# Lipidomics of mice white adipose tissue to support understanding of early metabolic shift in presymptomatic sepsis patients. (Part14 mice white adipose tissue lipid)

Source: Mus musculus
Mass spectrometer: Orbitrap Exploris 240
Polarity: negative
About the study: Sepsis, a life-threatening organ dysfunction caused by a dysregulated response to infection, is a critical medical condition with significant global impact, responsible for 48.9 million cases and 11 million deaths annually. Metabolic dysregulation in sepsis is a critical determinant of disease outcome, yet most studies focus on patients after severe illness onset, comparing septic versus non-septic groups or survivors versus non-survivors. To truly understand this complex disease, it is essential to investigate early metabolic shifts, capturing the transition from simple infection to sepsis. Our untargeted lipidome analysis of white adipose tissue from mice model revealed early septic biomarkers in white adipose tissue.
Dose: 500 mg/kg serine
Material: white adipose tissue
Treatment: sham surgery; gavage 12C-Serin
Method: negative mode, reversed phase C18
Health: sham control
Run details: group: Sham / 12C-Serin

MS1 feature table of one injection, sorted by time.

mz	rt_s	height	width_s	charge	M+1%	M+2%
614.131	381	9.2e4	5	-	-	-
482.811	381	8.6e4	8	-	-	-
842.147	381	8.4e4	5	-	-	-
766.095	381	8.1e4	6	-	-	-
300.902	381	8.0e4	7	-	-	-
884.052	381	7.7e4	6	-	-	-
521.083	382	5.3e5	6	-	-	-
831.043	382	4.8e5	6	1	51	78
522.083	382	2.9e5	6	-	-	-
846.011	382	2.9e5	6	1	48	82
755.174	382	2.8e5	6	-	-	-
844.013	382	2.5e5	5	1	58	-
756.174	382	2.3e5	6	1	73	-
835.047	382	2.0e5	6	1	43	57
868.049	382	1.8e5	6	1	48	71
841.071	382	1.8e5	6	1	72	65
888.052	382	1.6e5	6	1	57	-
833.119	382	1.3e5	6	-	-	-
232.764	382	9.3e4	16	-	-	-
844.150	382	9.1e4	5	-	-	-
809.089	382	8.4e4	6	-	-	-
446.905	382	7.8e4	8	-	-	-
346.018	382	7.7e4	16	-	-	-
611.133	383	4.6e5	7	1	51	31
944.020	383	4.2e5	7	-	-	-
886.053	383	1.7e5	7	-	-	-
773.068	383	1.5e5	7	1	79	71
742.154	383	1.5e5	4	-	-	-
855.131	383	1.2e5	5	1	69	-
867.132	383	1.2e5	5	-	-	-
813.193	383	1.1e5	7	-	-	-
639.127	383	1.0e5	5	-	-	-
768.188	383	9.8e4	6	-	-	-
728.108	383	2.1e5	6	-	-	-
834.116	383	1.9e5	6	-	-	-
229.874	383	1.5e5	20	-	-	-
688.168	383	1.0e5	6	-	-	-
853.134	383	8.5e4	6	-	-	-
343.994	383	8.2e4	11	-	-	-
1010.127	383	7.9e4	6	-	-	-
817.157	384	4.6e5	7	1	76	69
942.022	384	3.6e5	6	1	73	-
933.126	384	3.0e5	7	1	82	75
727.108	384	2.5e5	6	-	-	-
893.155	384	2.4e5	6	1	90	84
1020.019	384	1.1e5	9	1	100	-
952.051	385	6.6e5	7	1	72	87
826.560	385	5.9e5	8	-	-	-
945.020	385	2.7e5	7	1	83	45
964.074	385	1.9e5	9	1	49	-
421.226	385	9.3e4	18	-	-	-
854.134	385	7.9e4	5	-	-	-
1030.047	385	1.8e5	7	1	56	-
299.002	385	1.7e5	18	-	-	-
493.242	385	1.5e5	20	-	-	-
1009.130	385	9.6e4	5	-	-	-
931.142	385	8.2e4	5	-	-	-
1028.049	386	1.5e5	7	1	91	-
753.541	386	1.3e5	7	1	31	-
305.936	386	1.2e5	16	1	26	-
827.563	387	2.7e5	8	1	39	-
217.865	387	2.6e5	13	-	-	-
221.889	387	1.3e5	14	-	-	-
303.939	387	1.6e5	11	-	-	-
201.802	387	1.0e5	16	-	-	-
220.814	387	7.7e4	14	-	-	-
207.837	388	5.9e5	17	-	-	-
209.834	388	2.0e5	16	-	-	-
219.892	388	1.4e5	15	-	-	-
308.908	388	9.4e4	17	-	-	-
219.845	389	6.7e5	17	-	-	-
205.840	389	5.3e5	17	-	-	-
712.492	389	4.1e5	8	1	46	11
255.822	389	1.5e5	14	-	-	-
257.819	389	1.4e5	16	-	-	-
313.968	389	1.1e5	16	-	-	-
223.840	389	8.6e4	14	-	-	-
242.898	389	8.4e4	8	-	-	-
239.949	389	1.6e5	20	-	-	-
297.869	389	8.4e4	14	-	-	-
494.106	390	8.4e4	11	-	-	-
261.892	391	2.0e5	19	-	-	-
778.044	391	1.8e5	7	1	76	108
502.137	391	1.5e5	16	-	-	-
769.148	391	1.2e5	7	-	-	-
204.974	391	1.0e5	15	-	-	-
229.920	391	2.3e5	16	-	-	-
770.014	391	8.3e4	6	-	-	-
225.897	392	1.9e5	18	-	-	-
231.918	392	1.5e5	13	-	-	-
790.071	392	1.1e5	7	-	-	-
218.817	392	7.7e4	9	-	-	-
492.109	393	1.3e5	14	-	-	-
832.119	394	4.7e5	3	-	-	-
887.054	394	3.5e5	6	-	-	-
863.162	394	2.8e5	6	-	-	-
837.051	394	2.5e5	6	-	-	-
611.132	394	2.0e5	8	-	-	-
865.162	394	1.5e5	3	-	-	-
896.082	395	5.2e5	8	1	79	43
372.901	395	3.2e5	7	-	-	-
771.146	396	5.5e5	8	1	65	59
869.048	396	5.3e5	8	1	82	55
725.144	396	4.0e5	6	-	-	-
846.011	396	3.4e5	7	-	-	-
754.177	396	2.7e5	8	-	-	-
801.091	396	2.6e5	8	-	-	-
774.144	396	2.6e5	7	-	-	-
800.093	396	2.5e5	8	-	-	-
867.125	396	2.5e5	7	1	61	-
567.088	396	1.8e5	6	-	-	-
433.871	396	1.5e5	6	-	-	-
845.083	396	5.9e5	6	1	36	39
878.076	396	5.8e5	7	1	77	66
834.118	396	5.4e5	8	1	71	49
886.052	396	4.7e5	8	-	-	-
888.052	396	3.9e5	6	1	82	54
661.109	396	3.4e5	8	-	-	-
766.095	396	3.0e5	8	-	-	-
201.071	396	2.6e5	8	-	-	-
767.094	396	2.4e5	6	-	-	-
833.086	396	2.4e5	7	-	-	-
784.100	396	2.3e5	7	-	-	-
783.099	396	2.2e5	8	-	-	-
744.150	396	2.0e5	8	-	-	-
872.102	396	2.0e5	6	-	-	-
227.495	396	2.0e5	9	-	-	-
920.123	396	1.9e5	5	-	-	-
434.872	396	1.9e5	11	-	-	-
844.015	396	1.8e5	6	-	-	-
521.082	397	6.2e5	7	1	50	-
868.048	397	5.8e5	8	-	-	-
835.047	397	4.7e5	7	-	-	-
1420.265	397	3.2e5	4	1	125	-
830.044	397	2.4e5	5	-	-	-
662.110	397	2.4e5	8	-	-	-
848.009	397	1.7e5	7	-	-	-
203.074	398	4.2e5	7	-	-	-
833.120	398	4.2e5	8	-	-	-
803.102	399	1.5e5	10	-	-	-
427.857	399	1.3e5	5	-	-	-
878.216	400	2.0e5	10	-	-	-
877.215	400	2.1e5	10	-	-	-
893.155	401	6.5e5	9	-	-	-
894.155	401	6.0e5	10	1	86	46
553.233	402	2.7e5	5	-	-	-
1007.148	402	2.1e5	18	1	89	-
879.214	402	1.5e5	7	-	-	-
969.101	402	9.2e4	15	1	58	-
569.195	403	1.4e5	7	1	39	75
239.903	403	1.1e5	87	-	-	-
586.820	403	7.9e4	10	-	-	-
590.197	404	1.5e5	6	1	57	98
491.359	404	1.4e5	9	-	-	-
544.194	404	1.2e5	7	1	25	-
953.122	404	1.2e5	6	1	77	73
550.183	404	4.7e5	9	1	37	14
556.217	404	4.7e5	8	1	35	58
217.866	404	3.5e5	82	-	-	-
239.949	404	2.7e5	18	-	-	-
591.329	404	1.3e5	7	1	41	-
232.764	404	8.3e4	7	-	-	-
602.222	404	7.7e4	7	-	-	-
241.946	405	9.1e4	18	-	-	-
225.897	406	2.8e5	35	-	-	-
600.225	406	1.1e5	9	1	40	-
939.161	407	2.7e5	6	1	75	71
817.157	408	2.1e5	5	-	-	-
818.158	408	1.8e5	5	-	-	-
819.155	408	1.6e5	5	1	41	26
727.107	408	1.3e5	6	1	68	52
308.908	408	1.1e5	89	-	-	-
931.131	408	8.7e4	13	-	-	-
942.022	409	9.4e4	6	1	88	-
962.079	410	1.5e5	5	1	77	58
958.072	410	1.5e5	18	-	-	-
933.126	410	1.4e5	7	1	82	67
223.839	410	9.8e4	84	-	-	-
947.178	410	9.1e4	21	-	-	-
952.051	410	2.6e5	5	1	75	92
944.020	410	1.2e5	6	1	65	52
738.507	413	4.2e5	7	1	47	12
850.559	414	1.8e5	8	1	45	21
1009.139	415	1.7e5	22	1	75	63
1018.021	415	1.4e5	11	1	99	-
1028.049	416	2.8e5	11	1	91	107
1020.018	416	1.8e5	12	1	74	68
1038.078	416	1.1e5	9	1	89	75
960.070	416	9.7e4	13	-	-	-
959.072	416	9.0e4	18	-	-	-
850.625	425	9.9e4	8	1	59	27
418.071	426	8.0e4	75	-	-	-
492.109	427	1.2e5	31	-	-	-
834.528	430	9.1e4	10	-	-	-
920.171	432	1.1e5	8	-	-	-
892.191	432	9.2e4	7	-	-	-
912.136	433	8.1e4	7	1	74	-
916.146	434	2.8e5	7	1	81	60
720.222	434	1.1e5	9	1	74	54
710.193	434	9.9e4	8	1	59	-
